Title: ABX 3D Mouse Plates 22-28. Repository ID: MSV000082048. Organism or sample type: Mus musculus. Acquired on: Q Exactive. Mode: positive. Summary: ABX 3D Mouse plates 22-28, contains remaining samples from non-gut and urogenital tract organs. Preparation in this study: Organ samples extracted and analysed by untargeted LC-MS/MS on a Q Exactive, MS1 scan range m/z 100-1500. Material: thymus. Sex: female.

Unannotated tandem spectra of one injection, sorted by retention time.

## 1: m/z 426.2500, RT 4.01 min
strong (>30%): 280.0993 426.2554
medium (5-30%): 56.9285 80.0773 132.0224 188.2305 293.3351 333.0149

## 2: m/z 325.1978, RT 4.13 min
strong (>30%): 325.1973
medium (5-30%): 108.0435 119.9258 157.9828 170.0920 173.9804 247.8207

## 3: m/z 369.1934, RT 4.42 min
strong (>30%): 269.1053 369.1925
medium (5-30%): 63.9358 195.1245 229.0747 231.0893 251.0952 287.1216 333.1735 351.1848

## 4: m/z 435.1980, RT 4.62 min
strong (>30%): 86.0804 166.0971 300.9467 307.1152

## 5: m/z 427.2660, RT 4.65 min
strong (>30%): 427.2644
weak (<5%): 92.9550 151.0331 195.7820 271.9627

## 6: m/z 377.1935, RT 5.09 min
strong (>30%): 138.0608 164.1087 201.0602 203.8464 258.2363 336.9659

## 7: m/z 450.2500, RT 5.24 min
strong (>30%): 450.2527
medium (5-30%): 80.9476 91.1284 321.1671

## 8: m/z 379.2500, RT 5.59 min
strong (>30%): 379.2454
medium (5-30%): 94.0019 124.9065 307.9593 312.2078

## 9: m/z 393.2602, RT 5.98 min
strong (>30%): 393.2599
weak (<5%): 84.9919 184.0741 233.2652 325.1978

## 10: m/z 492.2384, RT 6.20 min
strong (>30%): 154.9412 172.9523 210.9677 449.1972
medium (5-30%): 136.9307 192.9559 197.9834 228.9778 431.1863 492.2392

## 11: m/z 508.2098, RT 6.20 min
strong (>30%): 104.1067 184.0730 213.9556 269.9824
medium (5-30%): 90.9124 179.9893 195.9456 226.9405 251.9711 429.8920

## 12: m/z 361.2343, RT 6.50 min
strong (>30%): 361.2349
medium (5-30%): 197.0801 211.0273
weak (<5%): 86.0963 127.9579 129.0710 184.0726 185.9541 207.0473 348.9103

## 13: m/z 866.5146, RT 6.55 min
strong (>30%): 86.0964 184.0730
medium (5-30%): 146.9818 202.9005 291.9154 444.2470 473.0651 683.4362

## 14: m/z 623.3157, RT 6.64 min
strong (>30%): 184.0729
medium (5-30%): 86.0963 124.9998 283.0184 341.3041 443.2537
weak (<5%): 57.0702 176.9918 185.0764 265.0089

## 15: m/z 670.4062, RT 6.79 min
strong (>30%): 184.0729
medium (5-30%): 86.0963 146.9815 487.3380
weak (<5%): 109.1010 124.9992 341.3047 611.3325

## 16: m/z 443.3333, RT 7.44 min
strong (>30%): 443.3330
medium (5-30%): 86.0964 184.0727
weak (<5%): 63.9363 67.0985 163.0149 235.9291 296.7517 385.8112

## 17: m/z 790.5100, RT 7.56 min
strong (>30%): 184.0730
medium (5-30%): 86.0963 185.0764
weak (<5%): 95.0853 124.9999 186.0776 605.5505

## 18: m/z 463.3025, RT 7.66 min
strong (>30%): 463.3014
medium (5-30%): 65.9778 71.0856 86.0963 95.0855 184.0725 201.9332 292.7643 319.2234 375.2462

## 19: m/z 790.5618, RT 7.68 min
strong (>30%): 184.0729
medium (5-30%): 86.0963 185.0765
weak (<5%): 60.0811 104.1067 124.9995 186.0771

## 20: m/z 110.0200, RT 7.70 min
strong (>30%): 87.0039 88.0041
medium (5-30%): 77.9988 96.0091 97.0094
weak (<5%): 67.0545 72.9372 86.0062 90.9475

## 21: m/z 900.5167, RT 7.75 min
strong (>30%): 86.0964 184.0731
medium (5-30%): 341.3027
weak (<5%): 57.0703 81.0699 91.0545 95.0852 104.1065 135.0796 186.8748

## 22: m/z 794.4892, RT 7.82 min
strong (>30%): 86.0963 184.0728
medium (5-30%): 146.9816 611.4255
weak (<5%): 67.0545 71.0856 81.0700 95.0852 124.9993 185.0764

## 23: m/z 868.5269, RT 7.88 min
strong (>30%): 86.0964 184.0731
medium (5-30%): 124.9991 146.9812
weak (<5%): 71.0859 201.9694 312.3629 355.0055 598.8691 678.0858

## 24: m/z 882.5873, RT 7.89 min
strong (>30%): 86.0964 184.0730
medium (5-30%): 146.9814
weak (<5%): 81.0700 95.0857 104.1067 176.9507 185.0773 253.9753 341.3049

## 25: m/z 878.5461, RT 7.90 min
strong (>30%): 86.0964 184.0729
medium (5-30%): 146.9813 185.0769 695.4820
weak (<5%): 57.0703 71.0858 81.0696 93.0695 125.0000

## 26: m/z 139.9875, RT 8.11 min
strong (>30%): 116.9716
medium (5-30%): 57.9351 74.0965 98.9611 139.9875
weak (<5%): 67.9351 72.9373 113.9634 114.0886

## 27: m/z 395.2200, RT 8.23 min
strong (>30%): 158.9946 173.0104 174.9896 177.0054 189.0050 313.1659 331.1769 349.1878
medium (5-30%): 116.9715 185.0102

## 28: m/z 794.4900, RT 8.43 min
strong (>30%): 86.0965 184.0731
medium (5-30%): 146.9815 185.0762 186.0777 264.2694
weak (<5%): 67.0547 120.9662 188.9598 381.1435

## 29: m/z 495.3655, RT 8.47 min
strong (>30%): 495.3644
medium (5-30%): 57.0704 96.9146 113.8788 184.0722 190.9944 479.7509
weak (<5%): 53.9717

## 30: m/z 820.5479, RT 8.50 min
strong (>30%): 184.0729
medium (5-30%): 86.0965 146.9813 185.0768 186.0775
weak (<5%): 69.0702 124.9993 212.7958 238.9125 411.8930
